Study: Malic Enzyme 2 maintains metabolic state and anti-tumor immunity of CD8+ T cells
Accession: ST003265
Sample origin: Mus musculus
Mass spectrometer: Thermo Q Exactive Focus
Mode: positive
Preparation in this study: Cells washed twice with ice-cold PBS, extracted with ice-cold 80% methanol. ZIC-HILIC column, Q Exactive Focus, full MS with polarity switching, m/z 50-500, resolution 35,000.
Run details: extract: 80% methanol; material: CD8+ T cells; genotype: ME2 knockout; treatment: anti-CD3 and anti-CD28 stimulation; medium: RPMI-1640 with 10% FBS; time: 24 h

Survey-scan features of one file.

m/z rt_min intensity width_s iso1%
438.298 7.88 9.3e5 5 25
184.073 7.88 3.6e5 6 -
538.423 7.88 3.2e5 4 -
536.371 7.88 2.8e5 4 -
506.360 7.88 2.1e5 4 -
285.290 7.88 1.7e5 13 -
732.000 7.88 1.6e5 144 -
452.313 7.88 1.2e5 5 -
329.316 7.89 1.2e6 5 21
281.095 7.89 3.7e5 7 -
268.263 7.89 3.5e5 5 -
183.996 7.89 2.8e5 279 -
345.003 7.89 1.9e5 211 -
432.280 7.89 1.8e5 17 -
402.358 7.89 1.7e5 6 -
611.184 7.89 1.4e5 291 -
337.143 7.89 1.2e5 36 -
518.322 7.91 1.9e6 4 24
520.340 7.91 1.7e6 5 34
510.392 7.91 1.5e6 5 25
508.376 7.91 1.4e6 4 29
508.340 7.91 5.2e5 5 -
478.329 7.91 4.0e5 4 -
101.071 7.91 3.1e5 9 -
504.307 7.91 2.2e5 6 -
735.994 7.91 2.0e5 54 -
570.263 7.91 1.8e5 4 -
341.305 7.91 1.7e5 6 -
476.307 7.91 1.7e5 14 -
200.237 7.91 1.6e5 6 -
388.254 7.91 1.6e5 15 -
343.295 7.91 1.3e5 5 -
552.541 7.91 1.2e5 109 -
494.324 7.92 2.2e6 5 26
480.308 7.92 6.4e5 5 29
230.248 7.92 2.3e5 6 -
290.002 7.92 1.2e5 284 -
454.293 7.94 1.8e6 6 27
476.275 7.94 1.3e5 5 -
313.274 7.94 1.2e5 6 -
468.308 7.95 1.8e6 4 25
301.285 7.95 8.5e5 6 23
79.230 7.95 5.3e5 25 -
240.232 7.95 2.8e5 7 -
717.542 7.95 2.6e5 16 -
344.228 7.95 1.3e5 22 -
718.023 7.97 4.9e5 283 -
440.313 7.97 3.6e5 5 25
181.999 7.97 2.5e5 280 -
713.547 7.97 2.1e5 219 -
454.329 7.97 1.5e5 4 -
714.029 8.00 2.2e5 145 -
86.060 8.01 5.4e5 115 -
720.020 8.01 3.9e5 283 -
124.087 8.01 2.4e5 38 -
414.300 8.01 1.3e5 6 -
570.283 8.04 2.1e5 5 27
722.017 8.06 2.5e5 143 -
524.298 8.07 1.9e5 6 32
716.027 8.09 4.2e5 282 13
526.314 8.09 3.5e5 5 39
361.274 8.12 3.4e5 5 -
621.304 8.14 1.8e5 6 -
583.324 8.17 2.3e5 5 -
601.335 8.17 1.7e5 5 -
341.305 8.17 1.3e5 5 -
158.012 8.18 6.2e5 18 -
139.050 8.18 1.6e5 19 -
137.046 8.18 1.5e5 16 -
518.317 8.20 1.1e5 9 58
562.343 8.23 2.3e5 8 57
115.957 8.24 8.0e5 27 -
584.357 8.26 2.7e5 12 62
268.104 8.26 2.4e5 19 -
540.330 8.26 1.2e5 11 63
144.982 8.27 1.4e6 114 5
168.961 8.27 3.9e5 24 -
132.984 8.27 2.7e5 25 -
170.958 8.27 2.5e5 24 -
130.159 8.29 4.4e5 18 9
606.370 8.29 3.4e5 11 52
198.011 8.29 2.3e5 29 -
121.966 8.29 2.3e5 105 -
161.987 8.29 1.1e5 28 -
156.984 8.30 1.9e6 26 -
158.981 8.30 6.6e5 27 5
117.954 8.30 2.5e5 26 -
114.066 8.32 2.2e6 6 -
158.012 8.32 1.2e6 8 -
174.995 8.32 4.4e5 27 -
628.383 8.32 3.8e5 10 61
133.968 8.32 2.1e5 27 -
176.992 8.32 1.5e5 22 -
146.980 8.33 6.5e5 154 5
87.092 8.33 5.8e5 46 -
672.409 8.35 4.7e5 7 69
650.396 8.35 4.2e5 9 74
118.123 8.35 4.0e5 57 -
694.423 8.37 4.2e5 7 68
716.436 8.37 3.6e5 7 68
175.913 8.37 2.0e5 9 -
80.948 8.38 1.2e6 5 -
173.916 8.38 3.7e5 7 -
101.071 8.38 2.5e5 34 -
192.845 8.38 2.4e5 5 -
738.449 8.38 2.4e5 7 89
190.848 8.38 2.0e5 5 -
454.110 8.38 1.8e5 8 22
165.087 8.38 1.3e5 15 -
159.051 8.38 1.3e5 17 -
316.309 8.38 1.1e5 23 34
74.097 8.40 1.7e6 62 5
82.945 8.40 4.4e5 7 -
96.922 8.40 3.4e5 5 -
308.763 8.40 3.0e5 4 -
256.821 8.40 2.6e5 5 -
250.804 8.40 2.2e5 5 -
198.862 8.40 1.8e5 5 -
310.760 8.40 1.7e5 4 -
254.824 8.40 1.7e5 5 -
248.807 8.40 1.6e5 4 -
196.865 8.40 1.6e5 5 -
366.721 8.40 1.6e5 4 -
306.766 8.40 1.5e5 4 -
368.718 8.40 1.3e5 4 -
138.907 8.40 1.3e5 5 -
136.062 8.40 1.2e5 8 -
258.818 8.40 1.2e5 5 -
314.780 8.40 1.1e5 4 -
498.310 8.40 1.1e5 8 71
161.024 8.41 2.8e5 4 -
187.069 8.41 1.5e5 5 -
291.045 8.41 1.5e5 6 -
112.896 8.41 1.3e5 6 -
136.048 8.43 1.9e5 7 -
512.986 8.43 1.3e5 11 82
527.661 8.43 1.2e5 17 71
760.462 8.43 1.2e5 10 82
152.022 8.43 1.1e5 6 -
528.181 8.46 7.5e5 7 27
353.117 8.46 6.3e5 7 18
107.967 8.46 2.0e5 42 -
309.127 8.46 1.8e5 7 19
550.163 8.46 1.8e5 7 27
172.119 8.47 1.7e5 7 -
203.015 8.49 2.8e5 12 -
170.129 8.49 2.0e5 38 -
81.521 8.55 1.2e5 25 -
86.071 8.63 1.2e5 43 -
241.204 8.67 1.3e5 10 37
178.134 8.69 1.6e5 18 -
338.246 8.75 1.4e5 10 -
179.035 8.77 8.3e5 52 -
104.107 8.80 7.6e5 59 6
396.395 8.86 1.4e5 79 -
478.108 8.89 1.2e5 12 29
128.954 8.91 1.1e6 14 -
111.092 8.91 2.6e5 52 -
300.278 8.92 1.9e6 13 33
456.126 8.92 9.7e5 13 20
599.549 8.92 5.0e5 14 39
144.927 8.97 3.4e5 77 -
532.124 8.98 1.7e6 16 26
554.106 8.98 2.0e5 16 29
166.963 9.00 1.5e5 53 -
158.165 9.01 1.0e6 23 -
248.966 9.01 1.9e5 29 -
220.971 9.01 1.9e5 32 -
202.922 9.01 1.3e5 27 -
244.932 9.01 1.2e5 28 -
150.112 9.03 1.3e5 11 -
128.954 9.04 9.8e5 7 -
98.975 9.06 1.2e6 43 -
131.118 9.07 2.9e5 24 -
129.102 9.11 9.1e5 38 -
388.317 9.11 2.0e5 74 -
103.123 9.11 1.3e5 36 -
302.196 9.12 1.7e5 12 -
118.086 9.14 1.6e6 8 -
310.214 9.17 1.3e5 13 -
156.985 9.18 1.4e5 18 -
118.086 9.20 2.1e6 4 -
117.139 9.20 2.0e5 56 -
125.986 9.21 4.7e5 38 -
167.013 9.21 3.2e5 39 -
210.989 9.21 2.2e5 19 -
280.992 9.21 1.8e5 16 -
352.981 9.21 1.1e5 17 -
74.096 9.23 1.3e6 32 -
335.106 9.23 1.2e6 17 16
90.091 9.23 2.5e5 43 -
721.507 9.23 1.1e5 63 55
353.117 9.24 2.3e6 16 17
246.170 9.24 1.0e6 6 12
144.982 9.24 1.0e6 107 -
188.176 9.24 1.0e6 35 10
88.076 9.24 9.9e5 190 -
135.003 9.24 6.2e5 18 -
309.127 9.24 4.0e5 15 16
444.380 9.24 3.8e5 76 -
375.098 9.24 2.1e5 17 -
157.170 9.24 1.6e5 63 -
72.081 9.26 1.4e6 29 5
89.107 9.26 6.1e5 25 -
143.997 9.26 1.3e5 32 -
228.999 9.27 1.9e5 20 -
158.165 9.29 2.0e6 41 -
146.165 9.29 1.0e6 23 -
156.150 9.29 2.8e5 24 -
323.003 9.29 1.8e5 16 -
129.139 9.29 1.4e5 23 -
189.007 9.29 1.3e5 18 -
431.384 9.29 1.3e5 25 -
252.015 9.29 1.2e5 19 -
355.112 9.29 1.2e5 14 -
292.992 9.32 1.9e5 20 -
250.981 9.32 1.7e5 19 -
98.975 9.34 1.8e6 17 -
139.123 9.35 1.3e5 42 -
90.055 9.35 1.2e5 29 -
154.005 9.37 3.2e5 68 -
124.024 9.38 3.7e5 75 -
199.039 9.40 4.3e5 38 -
176.023 9.40 3.4e5 51 -
158.996 9.40 2.6e5 43 -
241.049 9.40 1.8e5 22 -
162.005 9.40 1.4e5 45 -
98.975 9.41 2.1e6 9 -
200.023 9.41 1.8e6 39 7
165.051 9.41 1.6e6 63 7
177.007 9.41 3.4e5 32 -
143.995 9.41 3.1e5 52 -
184.045 9.41 2.8e5 37 16
198.044 9.41 1.8e5 65 -
134.997 9.41 1.2e5 75 -
142.035 9.43 9.8e5 64 14
116.986 9.43 6.4e5 72 -
269.044 9.43 3.2e5 8 -
218.034 9.43 3.1e5 32 -
297.991 9.43 3.1e5 15 -
195.996 9.43 3.1e5 18 -
112.978 9.43 2.9e5 41 -
187.945 9.43 2.2e5 43 -
185.021 9.43 1.8e5 44 -
246.028 9.43 1.6e5 7 -
222.055 9.43 1.6e5 26 -
202.107 9.43 1.4e5 20 -
274.975 9.43 1.2e5 16 -
180.978 9.44 1.4e6 19 5
242.100 9.44 7.9e5 22 -
198.989 9.44 4.8e5 17 -
166.052 9.44 2.3e5 55 -
325.038 9.44 2.3e5 7 -
196.918 9.44 1.8e5 28 -
338.968 9.44 1.8e5 15 -
237.944 9.44 1.6e5 32 -
313.954 9.44 1.5e5 10 -
249.016 9.44 1.2e5 8 -
183.061 9.44 1.2e5 40 -
139.018 9.44 1.2e5 39 -
237.010 9.44 1.1e5 73 -
174.014 9.46 5.6e5 19 6
138.968 9.46 2.5e5 18 -
130.050 9.46 1.7e5 20 -
222.005 9.47 3.7e5 20 -
264.082 9.47 2.3e5 20 -
302.974 9.47 1.3e5 19 -
162.929 9.47 1.3e5 17 -
220.971 9.49 2.9e5 17 -
90.977 9.49 2.1e5 18 -
204.940 9.49 1.6e5 17 -
262.982 9.50 9.9e5 16 6
202.922 9.50 1.6e5 15 -
247.004 9.50 1.4e5 17 -
178.134 9.52 1.2e5 7 -
98.975 9.53 1.5e6 10 -
344.985 9.53 1.5e5 16 -
163.054 9.55 2.7e5 7 -
104.992 9.58 2.0e6 17 -
162.009 9.58 1.8e5 20 -
140.004 9.59 1.7e5 4 -
188.071 9.64 8.3e5 12 -
139.050 9.66 1.9e5 9 -
321.010 9.67 2.5e5 9 -
188.071 9.69 9.7e5 5 14
205.097 9.69 6.2e5 16 14
357.088 9.69 2.4e5 10 16
204.995 9.69 2.0e5 59 -
235.129 9.72 3.9e5 10 -
254.136 9.72 2.7e5 7 -
375.098 9.73 5.5e5 10 21
332.956 9.73 2.5e5 25 -
103.054 9.73 1.2e5 11 -
85.028 9.73 1.2e5 7 -
120.081 9.75 2.2e6 14 8
309.127 9.75 5.8e5 9 17
238.093 9.75 3.7e5 9 -
463.979 9.75 3.2e5 18 -
260.075 9.75 2.4e5 8 -
420.015 9.75 1.8e5 18 -
108.011 9.75 1.7e5 38 -
397.080 9.75 1.5e5 9 -
276.049 9.75 1.4e5 8 -
149.060 9.75 1.2e5 9 -
148.004 9.76 1.7e6 25 -
251.037 9.76 1.7e5 21 -
143.048 9.76 1.2e5 28 -
171.982 9.76 1.2e5 48 -
169.986 9.78 2.3e6 19 -
316.982 9.78 6.9e5 38 6
131.118 9.78 6.4e5 10 7
210.050 9.78 2.6e5 20 -
441.997 9.79 2.1e5 19 -
358.368 9.79 1.2e5 67 -
104.992 9.81 1.7e6 4 -
209.978 9.81 2.1e5 20 -
253.127 9.82 5.7e5 6 11
231.145 9.82 3.7e5 6 -
185.960 9.84 4.0e5 49 -
174.124 9.84 2.0e5 7 -
401.960 9.84 2.0e5 14 -
295.000 9.85 1.8e5 24 -
374.941 9.85 1.6e5 15 -
178.134 9.87 1.3e5 8 -
115.123 9.88 2.0e5 13 -
104.992 9.90 1.9e6 6 -
257.074 9.91 1.9e5 16 -
392.313 9.93 1.2e5 39 -
468.007 9.94 3.3e5 10 -
405.988 9.94 1.9e5 13 -
386.124 9.94 1.3e5 15 -
472.035 9.96 4.0e5 9 14
336.984 9.96 1.6e5 11 -
240.095 9.96 1.5e5 17 -
557.013 9.96 1.5e5 8 -
430.162 9.96 1.5e5 13 -
189.988 9.96 1.3e5 9 -
130.050 9.97 4.8e5 11 -
359.124 9.97 3.8e5 15 -
303.056 9.97 2.3e5 8 27
160.076 9.97 2.3e5 6 -
258.991 9.97 2.0e5 13 -
186.058 9.97 1.5e5 25 -
623.060 9.97 1.5e5 8 -
326.146 9.97 1.3e5 8 -
619.032 9.97 1.2e5 9 -
250.178 9.97 1.2e5 52 -
347.020 9.97 1.1e5 9 -
104.992 9.99 2.1e6 15 -
174.014 9.99 1.4e6 10 6
171.149 9.99 9.9e5 339 -
325.038 9.99 8.2e5 9 12
321.010 9.99 7.7e5 11 8
360.324 9.99 4.5e5 40 26
152.032 9.99 2.7e5 8 -
282.279 9.99 2.2e5 75 -
410.016 9.99 2.0e5 9 -
408.308 9.99 1.6e5 61 32
466.018 9.99 1.3e5 9 -
314.993 9.99 1.2e5 10 -
304.261 9.99 1.1e5 22 -
260.075 10.00 6.4e5 9 12
238.093 10.00 5.9e5 9 9
276.049 10.00 3.4e5 8 15
269.044 10.00 2.0e5 10 -
299.028 10.00 2.0e5 10 -
341.012 10.00 1.6e5 9 -
336.326 10.00 1.2e5 48 -
476.063 10.02 1.8e5 8 -
288.087 10.02 1.6e5 25 -
158.154 10.04 2.2e6 5 9
176.066 10.04 1.1e6 17 -
244.079 10.04 1.8e5 16 -
115.087 10.04 1.8e5 14 -
327.090 10.04 1.2e5 7 -
195.996 10.05 3.0e5 13 -
180.102 10.07 4.1e5 7 -
281.048 10.07 3.5e5 12 -
338.163 10.07 1.8e5 47 -
239.001 10.07 1.6e5 16 -
226.180 10.07 1.6e5 76 -
228.196 10.08 2.6e5 96 -
211.069 10.08 2.6e5 5 -
324.147 10.08 1.8e5 24 -
198.087 10.08 1.5e5 27 -
352.321 10.08 1.3e5 62 -
376.298 10.08 1.1e5 39 -
333.030 10.10 1.2e5 5 -
169.986 10.13 2.1e6 14 -
276.181 10.13 3.4e5 7 16
152.118 10.14 1.5e5 5 -
323.062 10.14 1.4e5 17 -
254.963 10.16 2.4e5 26 -
101.107 10.20 2.0e5 5 -
175.058 10.20 1.9e5 30 -
663.454 10.23 1.7e5 88 52
186.995 10.25 6.1e5 11 -
138.103 10.25 1.9e5 5 -
160.076 10.26 6.6e5 5 15
177.102 10.26 1.4e5 5 -
